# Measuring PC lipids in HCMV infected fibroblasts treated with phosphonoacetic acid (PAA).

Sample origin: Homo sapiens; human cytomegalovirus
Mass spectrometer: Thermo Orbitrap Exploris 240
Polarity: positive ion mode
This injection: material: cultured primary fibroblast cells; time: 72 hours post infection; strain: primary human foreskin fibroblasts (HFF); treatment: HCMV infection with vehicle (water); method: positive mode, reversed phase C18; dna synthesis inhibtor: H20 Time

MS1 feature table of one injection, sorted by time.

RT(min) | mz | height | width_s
8.29 | 842.5915 | 1.5e5 | 26
8.31 | 778.5715 | 4.4e5 | 8
8.31 | 660.5559 | 3.7e5 | 5
8.31 | 945.6258 | 3.0e5 | 8
8.31 | 682.6340 | 2.3e5 | 5
8.31 | 490.3890 | 2.3e5 | 12
8.31 | 706.5379 | 2.1e5 | 13
8.31 | 578.4412 | 2.1e5 | 17
8.31 | 702.6029 | 1.3e5 | 4
8.31 | 592.4570 | 1.3e5 | 12
8.33 | 1033.8235 | 5.1e5 | 4
8.33 | 1012.7061 | 4.6e5 | 4
8.33 | 1075.8716 | 4.0e5 | 5
8.33 | 873.6414 | 3.5e5 | 16
8.33 | 636.5560 | 2.9e5 | 9
8.33 | 862.6295 | 2.8e5 | 12
8.33 | 786.6347 | 2.5e5 | 9
8.33 | 216.1958 | 1.7e5 | 10
8.33 | 283.2631 | 1.6e5 | 19
8.33 | 544.4359 | 1.6e5 | 25
8.33 | 745.5572 | 1.3e5 | 9
8.33 | 895.6252 | 1.3e5 | 15
8.33 | 918.5419 | 1.2e5 | 10
8.33 | 823.1616 | 9.2e4 | 9
8.33 | 702.5415 | 8.4e4 | 13
8.34 | 796.5832 | 5.9e5 | 7
8.34 | 632.5976 | 4.0e5 | 5
8.34 | 903.6533 | 3.1e5 | 12
8.34 | 836.1688 | 3.1e5 | 9
8.34 | 769.5541 | 2.4e5 | 10
8.34 | 965.6256 | 1.9e5 | 12
8.34 | 893.6255 | 1.8e5 | 12
8.34 | 720.6503 | 1.7e5 | 14
8.34 | 891.6686 | 1.6e5 | 13
8.34 | 912.6015 | 1.5e5 | 6
8.34 | 740.5184 | 1.5e5 | 4
8.34 | 282.2217 | 1.1e5 | 11
8.36 | 786.6820 | 4.3e5 | 4
8.36 | 1107.6154 | 3.6e5 | 12
8.36 | 808.6639 | 3.5e5 | 4
8.36 | 759.6068 | 2.4e5 | 9
8.36 | 279.0933 | 1.8e5 | 10
8.36 | 812.6695 | 1.8e5 | 8
8.36 | 230.2115 | 1.6e5 | 15
8.36 | 678.6032 | 1.3e5 | 14
8.37 | 828.6475 | 8.2e5 | 14
8.37 | 1000.7655 | 6.0e5 | 6
8.37 | 576.5711 | 5.7e5 | 5
8.37 | 836.6979 | 5.2e5 | 5
8.37 | 1022.7473 | 4.8e5 | 5
8.37 | 858.6804 | 4.5e5 | 5
8.37 | 614.5351 | 3.7e5 | 6
8.37 | 656.5827 | 2.7e5 | 5
8.37 | 695.7018 | 2.7e5 | 3
8.37 | 698.6296 | 2.4e5 | 6
8.37 | 987.6154 | 1.8e5 | 9
8.37 | 684.6142 | 1.7e5 | 7
8.37 | 550.4103 | 1.3e5 | 11
8.39 | 806.6062 | 7.0e5 | 8
8.39 | 852.6903 | 3.6e5 | 5
8.39 | 830.7069 | 3.6e5 | 5
8.39 | 920.6433 | 2.3e5 | 15
8.39 | 828.5856 | 2.2e5 | 6
8.39 | 447.3468 | 1.9e5 | 23
8.39 | 687.2017 | 1.1e5 | 20
8.39 | 439.4621 | 1.0e5 | 53
8.41 | 872.7740 | 2.7e5 | 4
8.41 | 885.7867 | 1.9e5 | 4
8.41 | 1108.6202 | 1.8e5 | 13
8.41 | 624.5558 | 1.7e5 | 4
8.41 | 904.6578 | 1.4e5 | 9
8.41 | 274.2740 | 1.3e5 | 10
8.41 | 372.3192 | 1.2e5 | 8
8.41 | 730.5382 | 1.1e5 | 7
8.41 | 849.6550 | 1.1e5 | 21
8.42 | 899.8020 | 4.3e5 | 4
8.42 | 776.6438 | 4.0e5 | 14
8.42 | 857.7555 | 3.1e5 | 4
8.42 | 818.5904 | 1.1e5 | 22
8.42 | 489.3131 | 9.8e4 | 32
8.44 | 313.2738 | 5.5e5 | 5
8.44 | 822.5984 | 5.0e5 | 7
8.44 | 811.6662 | 4.0e5 | 12
8.44 | 237.1638 | 3.1e5 | 209
8.44 | 419.3159 | 1.0e5 | 13
8.45 | 656.6186 | 7.4e5 | 6
8.45 | 607.4699 | 4.2e5 | 7
8.45 | 707.7022 | 4.0e5 | 8
8.45 | 679.6708 | 3.1e5 | 7
8.45 | 981.7727 | 3.0e5 | 6
8.45 | 844.5787 | 1.7e5 | 5
8.45 | 664.6344 | 1.5e5 | 7
8.45 | 694.6908 | 1.3e5 | 6
8.45 | 562.4017 | 1.1e5 | 30
8.47 | 846.6788 | 6.7e5 | 6
8.47 | 824.6978 | 6.2e5 | 6
8.47 | 861.6819 | 2.2e5 | 8
8.47 | 976.7666 | 1.5e5 | 4
8.47 | 658.5533 | 1.1e5 | 6
8.47 | 312.3261 | 9.9e4 | 26
8.47 | 742.5388 | 6.6e4 | 6
8.49 | 721.7181 | 6.3e5 | 8
8.49 | 642.5794 | 3.7e5 | 7
8.49 | 551.5508 | 2.3e5 | 4
8.49 | 799.6686 | 1.3e5 | 17
8.49 | 1029.6017 | 1.2e5 | 6
8.49 | 883.7716 | 1.2e5 | 4
8.49 | 482.4048 | 1.1e5 | 37
8.49 | 590.4778 | 1.0e5 | 14
8.49 | 640.6623 | 9.4e4 | 25
8.49 | 785.6521 | 8.9e4 | 6
8.49 | 438.3791 | 7.9e4 | 6
8.49 | 725.5094 | 7.4e4 | 7
8.49 | 518.3832 | 7.3e4 | 7
8.50 | 866.6631 | 8.2e5 | 18
8.50 | 804.5869 | 7.1e5 | 6
8.50 | 693.6859 | 2.5e5 | 9
8.50 | 622.6044 | 2.3e5 | 7
8.50 | 827.5731 | 1.7e5 | 6
8.50 | 777.6479 | 8.3e4 | 8
8.52 | 812.6483 | 1.2e5 | 4
8.52 | 712.4860 | 1.1e5 | 13
8.52 | 819.6575 | 1.0e5 | 13
8.52 | 988.7658 | 1.0e5 | 6
8.52 | 422.3264 | 9.0e4 | 17
8.53 | 633.4854 | 6.3e5 | 5
8.53 | 339.2893 | 3.2e5 | 6
8.53 | 595.5293 | 1.5e5 | 4
8.53 | 282.2216 | 1.2e5 | 47
8.53 | 201.2042 | 1.1e5 | 28
8.53 | 862.6857 | 1.1e5 | 7
8.55 | 577.5187 | 6.2e5 | 6
8.55 | 1164.8329 | 3.4e5 | 4
8.55 | 850.6327 | 3.1e5 | 6
8.55 | 1007.7886 | 2.6e5 | 5
8.55 | 1187.8194 | 2.1e5 | 5
8.55 | 536.3709 | 1.0e5 | 5
8.55 | 704.5781 | 1.0e5 | 13
8.55 | 959.6420 | 8.7e4 | 8
8.55 | 313.1433 | 8.0e4 | 15
8.57 | 690.6504 | 4.9e5 | 5
8.57 | 684.5694 | 4.0e5 | 4
8.57 | 848.6529 | 2.0e5 | 15
8.57 | 1059.8759 | 1.5e5 | 4
8.57 | 830.6029 | 1.5e5 | 12
8.57 | 762.6349 | 1.2e5 | 26
8.58 | 823.6670 | 3.0e5 | 10
8.58 | 684.6440 | 9.6e4 | 5
8.60 | 780.5890 | 4.8e5 | 8
8.60 | 808.6208 | 3.4e5 | 19
8.60 | 240.2322 | 8.2e4 | 11
8.61 | 826.6315 | 4.6e5 | 11
8.61 | 666.6388 | 3.2e5 | 4
8.61 | 622.6131 | 2.8e5 | 5
8.61 | 608.5974 | 2.6e5 | 4
8.61 | 618.5457 | 1.9e5 | 6
8.61 | 849.6833 | 1.7e5 | 12
8.61 | 590.5871 | 1.4e5 | 4
8.61 | 804.5798 | 1.3e5 | 9
8.61 | 626.6464 | 7.5e4 | 17
8.61 | 425.4465 | 7.3e4 | 16
8.63 | 800.6517 | 8.0e5 | 19
8.63 | 643.5272 | 7.2e5 | 8
8.63 | 694.6342 | 6.9e5 | 6
8.63 | 708.6499 | 5.4e5 | 6
8.63 | 632.6340 | 5.0e5 | 5
8.63 | 856.7342 | 4.5e5 | 5
8.63 | 650.6447 | 3.8e5 | 5
8.63 | 686.5720 | 2.5e5 | 4
8.63 | 202.1802 | 2.2e5 | 48
8.63 | 854.6626 | 2.1e5 | 12
8.63 | 919.6568 | 1.8e5 | 4
8.63 | 1033.8043 | 1.5e5 | 8
8.63 | 892.6394 | 1.5e5 | 4
8.63 | 787.6373 | 1.2e5 | 21
8.63 | 704.5228 | 1.0e5 | 26
8.63 | 916.6779 | 1.0e5 | 20
8.63 | 809.5893 | 6.9e4 | 6
8.65 | 1224.9557 | 4.3e5 | 5
8.65 | 603.5347 | 2.8e5 | 7
8.65 | 864.6477 | 2.7e5 | 12
8.65 | 875.6565 | 2.4e5 | 20
8.65 | 698.2548 | 2.2e5 | 11
8.65 | 659.5006 | 2.1e5 | 6
8.65 | 802.5700 | 1.7e5 | 10
8.65 | 814.5594 | 1.7e5 | 14
8.65 | 660.6138 | 1.4e5 | 26
8.65 | 217.1071 | 9.4e4 | 21
8.65 | 621.5446 | 9.1e4 | 4
8.65 | 908.2580 | 8.5e4 | 12
8.66 | 721.7180 | 4.2e5 | 6
8.66 | 693.6861 | 2.6e5 | 4
8.66 | 604.5379 | 2.1e5 | 6
8.66 | 668.6937 | 1.4e5 | 13
8.66 | 624.2362 | 1.4e5 | 36
8.66 | 560.4307 | 9.9e4 | 31
8.66 | 300.0724 | 7.8e4 | 9
8.68 | 520.5088 | 6.5e5 | 6
8.68 | 653.6748 | 6.5e5 | 6
8.68 | 939.8334 | 6.4e5 | 5
8.68 | 735.7335 | 5.9e5 | 6
8.68 | 897.7867 | 5.5e5 | 5
8.68 | 820.7016 | 3.7e5 | 5
8.68 | 911.8027 | 3.6e5 | 5
8.68 | 656.5963 | 3.2e5 | 7
8.68 | 657.5989 | 2.5e5 | 4
8.68 | 600.5560 | 1.1e5 | 9
8.68 | 355.0699 | 9.8e4 | 13
8.69 | 704.6185 | 5.0e5 | 6
8.69 | 746.6657 | 4.6e5 | 6
8.69 | 876.6681 | 4.1e5 | 6
8.69 | 667.5270 | 3.6e5 | 8
8.69 | 718.6344 | 3.1e5 | 5
8.69 | 732.6498 | 2.9e5 | 5
8.69 | 925.8177 | 2.4e5 | 5
8.69 | 672.6287 | 2.4e5 | 7
8.69 | 730.6134 | 2.3e5 | 5
8.69 | 565.5188 | 2.2e5 | 5
8.69 | 615.5799 | 1.8e5 | 4
8.69 | 828.5836 | 1.5e5 | 9
8.69 | 683.5011 | 1.3e5 | 4
8.69 | 642.6026 | 1.2e5 | 5
8.69 | 520.3995 | 1.0e5 | 22
8.69 | 467.3824 | 8.1e4 | 9
8.71 | 684.6499 | 1.9e5 | 6
8.71 | 731.6164 | 1.8e5 | 4
8.71 | 644.5610 | 1.4e5 | 6
8.71 | 577.4209 | 8.3e4 | 31
8.73 | 806.6032 | 3.4e5 | 10
8.73 | 792.5655 | 1.0e5 | 9
8.73 | 794.6052 | 9.7e4 | 5
8.73 | 1092.6907 | 8.1e4 | 10
8.74 | 874.6529 | 4.9e5 | 21
8.74 | 892.6792 | 3.9e5 | 16
8.74 | 548.5037 | 3.7e5 | 6
8.74 | 850.6670 | 3.0e5 | 11
8.74 | 812.6162 | 1.8e5 | 18
8.74 | 539.5417 | 9.2e4 | 8
8.74 | 629.5511 | 9.1e4 | 9
8.74 | 661.6159 | 7.9e4 | 8
8.74 | 236.1726 | 7.5e4 | 7
8.76 | 868.6788 | 7.5e5 | 17
8.76 | 1109.6317 | 2.7e5 | 13
8.76 | 1002.7812 | 2.6e5 | 5
8.76 | 853.6534 | 2.5e5 | 17
8.76 | 1024.7637 | 1.9e5 | 4
8.76 | 897.6396 | 1.8e5 | 24
8.76 | 430.3893 | 1.4e5 | 46
8.76 | 734.6659 | 1.1e5 | 8
8.77 | 814.7137 | 8.0e5 | 5
8.77 | 836.6967 | 7.4e5 | 5
8.77 | 835.6658 | 2.9e5 | 6
8.77 | 900.6685 | 1.7e5 | 19
8.77 | 626.5715 | 1.5e5 | 8
8.77 | 905.6696 | 1.5e5 | 9
8.77 | 890.6608 | 1.1e5 | 12
8.77 | 850.6104 | 1.1e5 | 7
8.79 | 973.6563 | 8.4e5 | 12
8.79 | 660.6299 | 4.3e5 | 4
8.79 | 706.6127 | 1.9e5 | 6
8.79 | 918.6177 | 1.4e5 | 11
8.79 | 895.6407 | 1.3e5 | 6
8.79 | 642.6181 | 1.3e5 | 5
8.79 | 1245.6067 | 1.2e5 | 9
8.79 | 838.5581 | 1.1e5 | 18
8.79 | 1058.6343 | 1.1e5 | 8
8.79 | 550.4101 | 1.1e5 | 35
8.79 | 855.6629 | 1.0e5 | 8
8.79 | 566.8883 | 8.9e4 | 13
8.79 | 590.4779 | 8.6e4 | 7
8.79 | 707.6382 | 7.5e4 | 6
8.81 | 826.6681 | 5.2e5 | 23
8.81 | 824.6149 | 3.1e5 | 7
8.81 | 838.1834 | 2.1e5 | 6
8.81 | 896.6366 | 2.0e5 | 22
8.81 | 923.6606 | 1.7e5 | 8
8.81 | 611.1844 | 1.1e5 | 31
8.82 | 758.6872 | 4.6e5 | 5
8.82 | 800.7338 | 3.9e5 | 7
8.82 | 786.7180 | 2.7e5 | 4
8.82 | 772.7026 | 2.5e5 | 4
8.82 | 834.6381 | 2.4e5 | 6
8.82 | 682.6099 | 1.5e5 | 10
8.82 | 1031.6164 | 1.1e5 | 7
8.82 | 526.4310 | 9.1e4 | 50
8.82 | 788.5463 | 7.6e4 | 7
8.84 | 695.7020 | 6.8e5 | 5
8.84 | 721.5951 | 6.1e5 | 6
8.84 | 681.6866 | 5.9e5 | 5
8.84 | 716.6400 | 5.3e5 | 6
8.84 | 850.6302 | 4.1e5 | 7
8.84 | 666.6512 | 3.7e5 | 4
8.84 | 660.5691 | 2.2e5 | 4
8.84 | 681.6027 | 1.9e5 | 4
8.84 | 999.6732 | 1.7e5 | 13
8.84 | 836.6690 | 1.5e5 | 13
8.84 | 423.3258 | 1.0e5 | 19
8.84 | 906.6723 | 9.1e4 | 9
8.85 | 826.7131 | 7.5e5 | 5
8.85 | 848.6953 | 6.7e5 | 4
8.85 | 922.6575 | 2.9e5 | 13
8.85 | 872.6110 | 1.7e5 | 5
8.85 | 372.3190 | 1.0e5 | 13
8.85 | 901.6721 | 9.0e4 | 11
8.87 | 832.2403 | 7.9e5 | 6
8.87 | 834.2389 | 7.7e5 | 4
8.87 | 833.2407 | 7.5e5 | 6
8.87 | 555.5342 | 4.1e5 | 5
8.87 | 863.6973 | 3.7e5 | 13
8.87 | 642.5664 | 3.3e5 | 5
8.87 | 577.5168 | 2.8e5 | 5
8.87 | 684.6138 | 1.5e5 | 4
8.87 | 780.5686 | 1.2e5 | 8
8.89 | 763.7285 | 5.0e5 | 5
8.89 | 810.6371 | 2.7e5 | 8
8.89 | 777.6559 | 2.1e5 | 10
8.89 | 652.5876 | 1.2e5 | 6
8.89 | 570.4575 | 1.0e5 | 36
8.90 | 1296.2497 | 4.1e5 | 4
8.90 | 612.6078 | 2.5e5 | 6
8.90 | 419.3156 | 1.6e5 | 16
8.90 | 726.6611 | 1.3e5 | 11
8.90 | 422.3266 | 1.2e5 | 15
8.90 | 236.1726 | 8.4e4 | 19
8.92 | 341.3049 | 7.8e5 | 6
8.92 | 856.6783 | 2.2e5 | 16
8.92 | 806.5856 | 2.2e5 | 7
8.92 | 778.5900 | 2.0e5 | 7
8.92 | 918.6945 | 1.7e5 | 20
8.92 | 778.5531 | 1.6e5 | 26
8.92 | 277.1798 | 1.3e5 | 38
8.92 | 431.2375 | 1.2e5 | 37
8.92 | 628.5869 | 8.9e4 | 5
8.92 | 612.1823 | 8.0e4 | 33
8.92 | 453.4777 | 7.4e4 | 8
8.93 | 597.5454 | 5.0e5 | 5
8.93 | 755.5022 | 4.8e5 | 5
8.93 | 642.5891 | 2.5e5 | 10
8.93 | 712.6454 | 1.3e5 | 11
8.93 | 567.5729 | 1.1e5 | 20
8.93 | 855.6658 | 9.0e4 | 13
8.93 | 687.2016 | 7.9e4 | 33
8.95 | 852.6472 | 4.4e5 | 5
8.95 | 718.5379 | 1.2e5 | 19
8.95 | 274.2740 | 9.9e4 | 26
8.95 | 840.5730 | 7.5e4 | 5
8.95 | 1028.7873 | 7.2e4 | 8
8.97 | 894.6941 | 3.2e5 | 25
8.97 | 603.5323 | 2.2e5 | 8
8.97 | 682.6708 | 1.7e5 | 9
8.97 | 654.6391 | 1.4e5 | 8
8.97 | 591.4365 | 7.5e4 | 28
8.98 | 606.6184 | 2.5e5 | 4
8.98 | 734.6652 | 2.0e5 | 5
8.98 | 563.5399 | 1.9e5 | 4
8.98 | 878.6634 | 1.8e5 | 5
8.98 | 640.6230 | 1.6e5 | 6
8.98 | 804.6748 | 1.2e5 | 15
8.98 | 226.1995 | 1.0e5 | 30
8.98 | 918.6176 | 7.4e4 | 8
8.98 | 536.1652 | 7.3e4 | 6
9.00 | 624.6272 | 5.3e5 | 4
9.00 | 706.6341 | 4.0e5 | 6
9.00 | 669.5425 | 4.0e5 | 5
9.00 | 748.6815 | 3.5e5 | 11
9.00 | 720.6502 | 3.3e5 | 7
9.00 | 685.5167 | 1.4e5 | 4
9.00 | 725.7468 | 1.2e5 | 7
9.00 | 238.1671 | 6.5e4 | 11
9.01 | 696.6502 | 6.3e5 | 6
9.01 | 710.6656 | 5.2e5 | 6
9.01 | 656.6351 | 5.2e5 | 4
9.01 | 775.7652 | 4.0e5 | 5
9.01 | 696.6260 | 3.9e5 | 5
9.01 | 661.5164 | 3.3e5 | 6
9.01 | 761.7497 | 2.6e5 | 6
9.01 | 668.6547 | 2.2e5 | 6
9.01 | 339.2893 | 2.2e5 | 8
9.01 | 747.7344 | 2.0e5 | 5
9.01 | 733.7188 | 1.9e5 | 5
9.01 | 1035.8194 | 1.5e5 | 5
9.01 | 532.3996 | 1.1e5 | 19
9.01 | 796.6205 | 9.0e4 | 11
9.01 | 695.5586 | 7.9e4 | 6
9.03 | 605.5501 | 5.0e5 | 6
9.03 | 775.6408 | 1.0e5 | 8
9.05 | 844.6788 | 7.6e5 | 15
9.05 | 632.6340 | 6.4e5 | 4
9.05 | 802.6674 | 5.8e5 | 18
9.05 | 786.6369 | 4.4e5 | 7
9.05 | 733.7541 | 2.2e5 | 6
9.05 | 690.6034 | 2.0e5 | 6
9.05 | 808.6193 | 1.5e5 | 7
9.05 | 720.7426 | 1.5e5 | 4
9.05 | 719.7384 | 1.4e5 | 5
9.05 | 772.2736 | 1.4e5 | 5
9.05 | 834.5233 | 1.2e5 | 18
9.05 | 866.6623 | 1.1e5 | 13
9.05 | 774.6967 | 9.9e4 | 7
9.05 | 217.1070 | 9.6e4 | 20
